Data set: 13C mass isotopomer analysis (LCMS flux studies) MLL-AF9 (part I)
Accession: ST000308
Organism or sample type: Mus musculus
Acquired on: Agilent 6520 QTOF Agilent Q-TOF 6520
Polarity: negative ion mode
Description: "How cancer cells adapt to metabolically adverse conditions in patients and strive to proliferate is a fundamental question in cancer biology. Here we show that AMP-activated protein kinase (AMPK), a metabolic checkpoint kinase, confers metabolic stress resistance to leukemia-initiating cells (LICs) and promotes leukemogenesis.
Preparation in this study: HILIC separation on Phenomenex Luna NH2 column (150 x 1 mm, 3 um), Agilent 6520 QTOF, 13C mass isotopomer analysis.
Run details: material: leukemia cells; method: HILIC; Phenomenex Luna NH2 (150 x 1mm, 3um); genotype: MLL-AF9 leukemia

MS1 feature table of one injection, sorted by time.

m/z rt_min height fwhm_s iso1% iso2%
618.233 1.68 3.6e3 16 32 -
681.571 1.68 2.2e3 5 - -
500.254 1.68 1.6e3 8 - -
197.806 1.68 1.3e3 16 - -
776.554 1.70 1.4e3 5 - -
617.238 1.72 3.5e3 14 - -
648.265 1.73 2.8e3 8 - -
997.014 1.73 2.4e3 6 - -
650.263 1.73 1.8e3 6 - -
531.282 1.73 1.3e3 18 - -
487.280 1.75 3.2e3 22 - -
695.563 1.75 1.7e3 14 - -
469.222 1.75 1.7e3 5 - -
723.594 1.77 3.8e3 16 57 -
607.287 1.77 3.5e3 17 - -
496.254 1.77 2.1e3 14 - -
444.237 1.77 1.5e3 13 - -
513.297 1.78 2.3e3 7 46 -
472.247 1.78 2.2e3 22 - -
501.260 1.78 2.0e3 19 - -
820.490 1.78 2.0e3 6 - -
489.269 1.78 1.8e3 18 - -
470.255 1.80 2.9e3 21 - -
466.167 1.80 2.6e3 13 - -
359.127 1.80 1.9e3 10 - -
500.260 1.80 1.3e3 12 - -
343.171 1.82 1.4e3 10 - -
531.300 1.82 1.3e3 9 - -
431.182 1.82 1.2e3 12 - -
465.301 1.83 4.1e3 11 - -
437.289 1.83 4.0e3 15 - -
452.173 1.83 3.4e3 20 - -
819.493 1.83 2.3e3 20 - -
441.274 1.83 1.9e3 12 - -
385.247 1.83 1.6e3 9 - -
439.284 1.85 4.1e3 12 31 -
374.246 1.85 3.4e3 13 - -
585.341 1.85 2.2e3 14 41 -
521.108 1.85 2.2e3 17 - -
242.175 1.85 2.1e3 19 - -
